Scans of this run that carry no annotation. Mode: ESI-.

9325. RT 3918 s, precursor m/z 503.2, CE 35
idx	Product m/z	Relative intensity
1	160.9	435
2	179.1	234
3	196.8	155
4	221.2	659
5	246.1	125
6	258.0	145
7	281.0	230
8	305.0	189
9	319.2	150
10	323.2	992
11	340.9	580
12	355.4	396
13	375.3	286
14	396.5	170
15	421.3	264
16	425.2	147
17	441.6	518
18	457.1	536
19	458.6	377
20	459.2	227
21	460.2	162
22	467.1	378
23	472.5	799
24	473.5	371
25	475.1	433
26	485.1	999
27	486.2	238
28	494.0	219

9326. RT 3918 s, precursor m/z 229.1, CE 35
idx	Product m/z	Relative intensity
1	167.2	339
2	211.1	999

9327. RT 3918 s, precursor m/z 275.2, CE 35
idx	Product m/z	Relative intensity
1	257.2	999

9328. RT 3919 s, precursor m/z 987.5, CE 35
idx	Product m/z	Relative intensity
1	552.3	546
2	690.5	721
3	798.5	999
4	906.2	490
5	920.8	444
6	922.9	398
7	931.6	467
8	943.0	809
9	959.7	145
10	967.9	515
11	968.7	584
12	977.9	481
13	984.5	276

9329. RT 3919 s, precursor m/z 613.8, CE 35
idx	Product m/z	Relative intensity
1	281.1	486
2	283.4	221
3	317.1	275
4	321.2	178
5	327.2	191
6	332.2	212
7	425.2	483
8	466.2	593
9	480.0	203
10	481.3	242
11	494.1	372
12	495.3	272
13	506.1	370
14	517.1	415
15	541.3	352
16	550.4	173
17	553.4	224
18	554.6	502
19	559.5	813
20	567.5	369
21	569.4	194
22	585.4	365
23	591.9	277
24	593.7	999
25	595.3	932
26	596.2	187
27	597.3	274
28	614.0	462

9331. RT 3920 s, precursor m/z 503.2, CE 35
idx	Product m/z	Relative intensity
1	161.2	188
2	179.1	208
3	221.2	156
4	227.0	89
5	262.8	107
6	323.1	688
7	338.0	68
8	340.3	59
9	341.2	146
10	365.0	68
11	383.2	52
12	413.1	49
13	419.0	78
14	424.3	63
15	431.4	125
16	441.5	135
17	454.3	148
18	455.6	133
19	457.3	183
20	459.2	210
21	467.2	70
22	471.5	105
23	472.5	999
24	473.5	161
25	475.5	47
26	482.7	66
27	484.1	191
28	485.1	387

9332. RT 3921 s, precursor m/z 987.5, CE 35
idx	Product m/z	Relative intensity
1	309.3	999
2	681.2	772
3	810.1	198
4	818.3	365
5	951.4	237
6	955.4	451

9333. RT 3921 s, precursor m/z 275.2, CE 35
idx	Product m/z	Relative intensity
1	257.2	999

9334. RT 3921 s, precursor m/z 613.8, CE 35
idx	Product m/z	Relative intensity
1	225.1	125
2	274.7	99
3	276.1	219
4	282.7	123
5	327.1	156
6	328.3	106
7	358.2	83
8	364.3	72
9	405.3	103
10	437.1	79
11	453.4	140
12	493.6	245
13	501.5	215
14	517.1	72
15	518.3	79
16	519.4	133
17	523.5	156
18	535.4	84
19	540.3	123
20	541.5	198
21	553.1	249
22	567.2	270
23	568.3	179
24	569.2	588
25	577.9	375
26	587.5	125
27	591.1	140
28	595.6	999

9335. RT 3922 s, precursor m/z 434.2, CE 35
idx	Product m/z	Relative intensity
1	224.2	550
2	236.0	244
3	238.2	113
4	282.2	232
5	293.8	44
6	346.3	63
7	346.9	44
8	357.1	44
9	372.3	59
10	387.5	40
11	390.3	999
12	415.3	83
13	416.4	61

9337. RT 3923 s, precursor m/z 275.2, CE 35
idx	Product m/z	Relative intensity
1	257.2	999

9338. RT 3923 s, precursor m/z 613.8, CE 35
idx	Product m/z	Relative intensity
1	270.9	590
2	281.4	444
3	311.0	246
4	327.1	235
5	342.4	166
6	345.5	98
7	361.3	170
8	365.7	119
9	369.1	282
10	398.3	203
11	452.4	425
12	456.6	99
13	461.2	140
14	474.9	295
15	493.3	117
16	495.4	287
17	508.3	120
18	517.3	294
19	527.5	448
20	543.8	154
21	550.3	116
22	553.8	187
23	559.5	137
24	567.3	335
25	568.3	228
26	569.5	999
27	584.7	137
28	594.8	564

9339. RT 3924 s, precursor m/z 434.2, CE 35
idx	Product m/z	Relative intensity
1	224.0	472
2	226.2	57
3	236.2	143
4	237.9	99
5	270.4	47
6	282.2	359
7	294.1	41
8	305.1	62
9	346.2	77
10	388.9	51
11	390.1	999
12	399.3	42
13	410.4	43
14	416.1	95

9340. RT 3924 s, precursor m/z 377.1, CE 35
idx	Product m/z	Relative intensity
1	112.9	129
2	161.0	739
3	170.0	47
4	173.1	71
5	179.0	999
6	181.7	46
7	191.3	44
8	221.1	51
9	223.3	58
10	229.1	51
11	247.0	47
12	250.4	194
13	257.4	54
14	259.1	124
15	263.0	264
16	281.1	184
17	285.2	60
18	286.9	306
19	305.3	43
20	317.1	213
21	319.5	97
22	323.1	258
23	330.9	292
24	332.7	221
25	335.3	40
26	341.1	832
27	345.6	145
28	359.0	903

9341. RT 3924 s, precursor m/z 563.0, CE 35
idx	Product m/z	Relative intensity
1	184.9	221
2	287.1	194
3	321.4	351
4	338.2	563
5	362.9	151
6	368.1	196
7	387.4	382
8	400.1	366
9	429.4	161
10	433.9	164
11	467.4	165
12	472.7	296
13	474.0	183
14	483.4	150
15	498.4	302
16	500.2	442
17	503.4	210
18	505.6	172
19	514.0	155
20	514.9	163
21	517.4	600
22	519.2	999
23	523.1	411
24	525.7	317
25	542.5	279
26	544.4	762
27	545.3	676
28	546.8	562

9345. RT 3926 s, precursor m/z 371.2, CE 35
idx	Product m/z	Relative intensity
1	283.4	128
2	299.3	87
3	309.3	999
4	325.1	265
5	327.3	504
6	353.3	182

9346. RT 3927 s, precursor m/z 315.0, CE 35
idx	Product m/z	Relative intensity
1	300.1	999
2	301.2	51

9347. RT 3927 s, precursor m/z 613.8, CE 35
idx	Product m/z	Relative intensity
1	257.0	69
2	275.2	113
3	294.3	67
4	315.1	119
5	327.0	243
6	341.0	80
7	450.0	494
8	452.5	106
9	457.3	192
10	478.7	106
11	488.2	311
12	494.4	115
13	505.6	99
14	509.4	123
15	524.4	171
16	528.9	119
17	535.1	301
18	549.0	289
19	552.1	156
20	567.6	248
21	569.0	354
22	569.7	151
23	570.5	170
24	577.5	65
25	583.0	227
26	595.4	999
27	596.2	474
28	597.1	65

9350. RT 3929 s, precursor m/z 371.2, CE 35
idx	Product m/z	Relative intensity
1	283.3	74
2	299.4	49
3	309.3	999
4	325.2	108
5	327.2	449
6	353.3	81

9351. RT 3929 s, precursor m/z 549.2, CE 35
idx	Product m/z	Relative intensity
1	503.2	999
2	531.4	41

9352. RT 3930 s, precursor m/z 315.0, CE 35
idx	Product m/z	Relative intensity
1	300.1	999
2	301.1	46

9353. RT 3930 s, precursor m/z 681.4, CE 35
idx	Product m/z	Relative intensity
1	501.4	999
2	636.8	47
3	664.3	46

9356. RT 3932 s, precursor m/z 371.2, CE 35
idx	Product m/z	Relative intensity
1	283.3	85
2	299.3	69
3	309.3	999
4	325.2	90
5	327.2	408
6	353.2	56

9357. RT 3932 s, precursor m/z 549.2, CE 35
idx	Product m/z	Relative intensity
1	503.4	999

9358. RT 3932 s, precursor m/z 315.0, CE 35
idx	Product m/z	Relative intensity
1	300.0	999
2	301.1	48

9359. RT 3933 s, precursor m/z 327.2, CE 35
idx	Product m/z	Relative intensity
1	283.3	999
2	309.2	100

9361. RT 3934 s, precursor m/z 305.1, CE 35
idx	Product m/z	Relative intensity
1	97.0	299
2	100.9	180
3	110.9	88
4	112.9	316
5	123.0	82
6	125.0	538
7	127.0	221
8	139.0	137
9	143.0	850
10	155.1	88
11	161.1	460
12	167.0	89
13	174.9	74
14	179.0	237
15	185.1	90
16	197.2	133
17	215.0	303
18	221.4	134
19	227.2	119
20	231.1	214
21	245.1	161
22	261.1	537
23	268.9	136
24	273.4	100
25	275.1	268
26	277.2	115
27	286.3	999
28	287.2	991

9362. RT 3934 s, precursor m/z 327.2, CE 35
idx	Product m/z	Relative intensity
1	283.3	999
2	309.3	75

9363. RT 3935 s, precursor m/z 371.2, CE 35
idx	Product m/z	Relative intensity
1	283.3	54
2	284.3	73
3	300.4	63
4	309.2	418
5	310.2	999
6	327.3	176
7	328.2	499
8	354.3	65

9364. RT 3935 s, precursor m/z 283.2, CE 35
idx	Product m/z	Relative intensity
1	209.3	55
2	221.2	66
3	237.3	999
4	239.2	76
5	255.0	142
6	265.3	728

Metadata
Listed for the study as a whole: food metagenome, blank sample
Acquired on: LTQ-FT (Thermo Fisher Scientific)
This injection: food: Honey; organism: food metagenome
Data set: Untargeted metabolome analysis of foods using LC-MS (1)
